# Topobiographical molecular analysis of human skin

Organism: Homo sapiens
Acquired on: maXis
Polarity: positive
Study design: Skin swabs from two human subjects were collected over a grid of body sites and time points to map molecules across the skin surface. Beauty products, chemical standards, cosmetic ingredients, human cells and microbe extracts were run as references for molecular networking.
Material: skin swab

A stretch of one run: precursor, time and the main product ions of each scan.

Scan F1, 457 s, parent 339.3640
strong (>30%): 337.1068
medium (5-30%): 135.1179 233.2259 237.2182 243.2099 303.3045 304.3027 321.3083
weak (<5%): 105.0355 111.1161 125.1327 129.0910 163.0742 163.1481 171.1390 191.1845 199.1674 205.1848 219.2109 223.2030 278.0658 317.2079

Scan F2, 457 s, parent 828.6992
strong (>30%): 309.2793
medium (5-30%): 91.8700 109.0986 133.0888 162.0047 173.1508 175.0948 214.1482 289.2384 307.1990 310.2847 311.2871 729.9996 811.5815 812.5878 824.4619 825.4481 825.5413 826.4569
weak (<5%): 93.0688 347.2514 441.3364

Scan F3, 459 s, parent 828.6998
strong (>30%): 173.1541 231.1944 309.2788
medium (5-30%): 101.0974 115.1106 117.0929 135.0826 174.1574 175.1313 177.1106 233.1730 289.2353 290.2391 291.2106 310.2807 348.2810 367.2677 809.6851 811.5717 812.5716 825.5693 825.9808

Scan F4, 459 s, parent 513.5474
strong (>30%): 239.2362 257.2460
medium (5-30%): 97.1008 111.1169 119.0867 123.1153 137.1328 165.1667 221.2242 240.2388 258.2515 259.2531 275.2585 347.2171 495.3381 510.3391
weak (<5%): 127.1483 143.0730 229.1661 283.1695 397.2657 455.3394

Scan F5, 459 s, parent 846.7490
strong (>30%): 173.1528 295.1943 313.2053 331.2137 551.4314 552.4357 569.4254
medium (5-30%): 115.1126 231.1938 296.1932 332.2188 347.2822 349.2549 377.1465 395.3691 553.4385 569.4555 721.4987 829.6147 830.6262 843.5333 844.6135

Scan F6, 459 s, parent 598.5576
strong (>30%): 133.0868 137.1355 221.1366 301.2065 581.4655 582.4622
medium (5-30%): 141.1129 155.1049 211.2396 251.1831 291.1839 291.2231 302.2193 307.2686 325.1897 327.1994 371.2296 385.2951 426.3458 537.4351 578.3139 583.4739

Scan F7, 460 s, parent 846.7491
strong (>30%): 115.1105 117.0873 173.1539 231.1940 289.2348 313.2084 331.2154 551.4341 829.6312
medium (5-30%): 101.0975 175.1335 227.1260 232.2001 295.1908 323.1601 347.2767 405.3288 552.4333 552.4924 569.4406 830.6287 844.5998

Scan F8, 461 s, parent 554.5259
strong (>30%): 537.4381
medium (5-30%): 133.0880 134.1000 177.1129 211.1359 221.1375 221.1460 227.1571 233.0838 261.1082 265.1642 299.2928 327.2011 343.3206 357.0533 413.3444 507.3363 522.0231 529.4941 538.4421 539.4491 548.9232

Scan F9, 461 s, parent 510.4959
strong (>30%): 493.4109
medium (5-30%): 133.0860 177.1134 255.2713 265.1637 283.1744 299.2937 300.2944 343.3250 405.3620 406.3664 485.8130 494.4111 495.4161 496.4322
weak (<5%): 113.1310 117.0932 173.1482 187.1482 211.2403 221.1435 449.7944

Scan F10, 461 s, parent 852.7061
strong (>30%): 102.0734 125.0949 174.1491 197.0489 198.0998 217.1557 231.1995 250.2609 251.2621 261.1159 315.9380 349.2590 365.1384 426.3216 505.3275 507.3094 669.5925 761.6006 787.9771 807.4465 848.4935 849.6459

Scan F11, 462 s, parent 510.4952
strong (>30%): 493.4100
medium (5-30%): 133.0853 177.1125 255.2657 265.1624 283.1748 284.1752 299.2926 343.3169 494.4140 495.4198
weak (<5%): 89.0618 172.1293 207.2192 211.2479 221.1355 291.2059 311.2363 367.9366 428.9202 449.3900 450.3848

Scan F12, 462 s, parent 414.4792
strong (>30%): 396.4202
medium (5-30%): 94.9214 98.0658 105.0722 115.0296 115.0744 173.1037 175.1371 185.0461 192.1067 216.1461 266.1768 291.2249 306.1199 317.3016 318.3126 335.3653 352.3935 366.4074 378.4087 394.3283 397.4203

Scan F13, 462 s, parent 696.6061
strong (>30%): 309.2787
medium (5-30%): 92.0627 93.0689 108.0938 149.0927 160.0670 176.1120 177.1144 185.0786 204.1708 224.2090 265.2498 285.1124 309.1889 310.2840 335.1213 383.3037 392.7427 649.3499 679.4993 680.5030 681.5037

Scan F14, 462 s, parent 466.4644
strong (>30%): 239.1498 449.3839 450.3889
medium (5-30%): 133.0861 177.1106 299.2932 300.2930 343.3178 451.3966
weak (<5%): 107.0688 134.0903 135.0920 155.1821 211.2481 240.1513 247.1504 275.1031 361.3266 367.1628 408.3248 421.3518 464.3963

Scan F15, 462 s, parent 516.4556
strong (>30%): 124.0762 133.1049 143.0660 193.1940 227.1212 266.1833 279.1312 285.1997 327.7516 357.3352 383.1870 395.2132 395.3634 395.7233 439.1100 453.2422 456.3163 483.3882 496.3674 496.4145 513.3655 514.3442

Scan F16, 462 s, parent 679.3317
strong (>30%): 337.1021 365.1346
medium (5-30%): 107.0832 133.0912 177.1055 183.1185 227.1541 241.2099 284.2704 289.1690 309.2806 310.2887 335.1796 338.1068 351.1679 366.1422 367.1392
weak (<5%): 155.1249 163.0771 184.8974 269.1010 523.3460

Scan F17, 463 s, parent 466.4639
strong (>30%): 239.1477 449.3838 450.3854
medium (5-30%): 133.0867 177.1145 195.1249 211.2390 221.1364 299.2919 343.3198 451.3848
weak (<5%): 111.1183 134.0881 151.0959 226.9983 227.1242 240.1542 299.3497 317.3001 336.2616 361.3299 405.3567

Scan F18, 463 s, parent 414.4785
strong (>30%): 396.4203 397.4214
medium (5-30%): 95.0783 121.0977 144.1143 149.0952 157.1024 171.1343 191.1790 262.1051 289.8151 317.3107 331.2199 352.3972 357.2374 362.3477 378.4126 392.2463 397.3585 398.4305 412.2717 412.3176

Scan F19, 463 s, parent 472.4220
strong (>30%): 98.9835 107.0606 109.1070 110.1041 121.0999 133.1095 154.9293 188.1178 189.1637 205.1863 222.1535 254.2398 259.1680 261.1102 285.1326 329.2363 357.2863 408.3288 411.3275 421.3278 426.3374 453.3625

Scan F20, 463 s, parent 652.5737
strong (>30%): 309.2784 337.1042
medium (5-30%): 135.1174 216.1811 310.2823 338.1077 339.1098 635.4703 636.4780
weak (<5%): 109.1007 133.0843 141.1107 143.1302 239.1508 259.9400 267.1671 307.1226 309.3602 310.2351 311.2797 339.2836 364.2123

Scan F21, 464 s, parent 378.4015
strong (>30%): 151.0969 361.3307
medium (5-30%): 111.1151 133.0856 152.1009 299.2954 362.3323
weak (<5%): 91.8815 107.0724 109.0986 117.0837 134.0893 141.1709 155.1794 157.1038 230.1274 255.2743 330.2145 337.2064 337.7507 362.0524 363.3513

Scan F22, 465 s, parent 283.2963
strong (>30%): 95.0863 97.0641 97.0993 109.1015 111.0804 111.1177 121.1030 122.1051 125.0945 135.1164 139.1122 149.1325 153.1281 163.1507 171.1354 181.1578 191.1778 195.1741 205.1948 247.2426 248.2432 265.2509

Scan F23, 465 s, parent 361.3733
strong (>30%): 105.0340 163.0755
medium (5-30%): 151.0941 164.0790 321.2023 339.2182
weak (<5%): 106.0368 110.9722 133.0866 152.0976 162.0224 217.1878 223.1977 247.2502 325.1983 341.3007 342.1902

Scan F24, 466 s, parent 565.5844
strong (>30%): 265.2527 283.2629
medium (5-30%): 96.0871 97.1006 109.1006 111.0826 121.0977 125.0972 143.1032 199.1717 213.1845 227.1995 247.2419 266.2543 267.2587 284.2653 309.2795 529.5036 530.4985 547.5156 548.5149 563.4124

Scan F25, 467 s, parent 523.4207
strong (>30%): 93.0803 107.0839 109.0998 133.0842 137.0564 143.1087 179.1088 193.1165 201.0884 272.2526 273.2591 309.2749 310.2830 358.0832 365.1461 461.1750 499.3801 507.3226 520.4724 521.3386 521.3859 521.4680

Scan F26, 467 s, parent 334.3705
strong (>30%): 149.0584
medium (5-30%): 105.0343 106.0350 107.0731 125.1296 127.1491 150.0621 151.0692 151.9932 291.1195 292.2605 296.0526 302.1735 316.2719 317.3148 319.3006

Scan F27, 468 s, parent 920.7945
strong (>30%): 321.9279 339.9402 563.9682 565.9632 677.9739 789.9953
medium (5-30%): 177.0869 229.9216 238.9608 247.9330 259.9349 319.9316 341.9372 433.9359 453.9445 543.9611 545.9562 566.9732 657.9650 675.9729 678.9849 791.0141

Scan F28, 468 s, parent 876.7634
strong (>30%): 122.1062 123.0792 141.1128 153.0490 225.2609 236.9547 252.0251 263.1423 284.1895 322.2526 377.2237 383.1748 401.2318 507.2865 507.4253 539.3173 792.4699 859.6397 860.6281 861.6614 873.5684 874.6496

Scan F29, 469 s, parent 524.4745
strong (>30%): 109.1006 122.1084 133.0818 164.1119 185.0783 187.1452 197.2218 199.1223 232.1283 249.1286 257.2504 283.1745 285.2817 314.2717 319.8015 466.3172 472.4125 479.3951 521.2385 521.3520 522.3469 522.4066

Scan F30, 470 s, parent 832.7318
strong (>30%): 133.0827 353.2231 521.3439 815.6083 816.6063
medium (5-30%): 111.1140 132.0882 137.1355 173.1507 177.1064 216.0757 221.1293 226.2588 253.1565 271.2218 338.1087 365.1251 381.1808 396.3797 523.3475 591.3751 830.6390
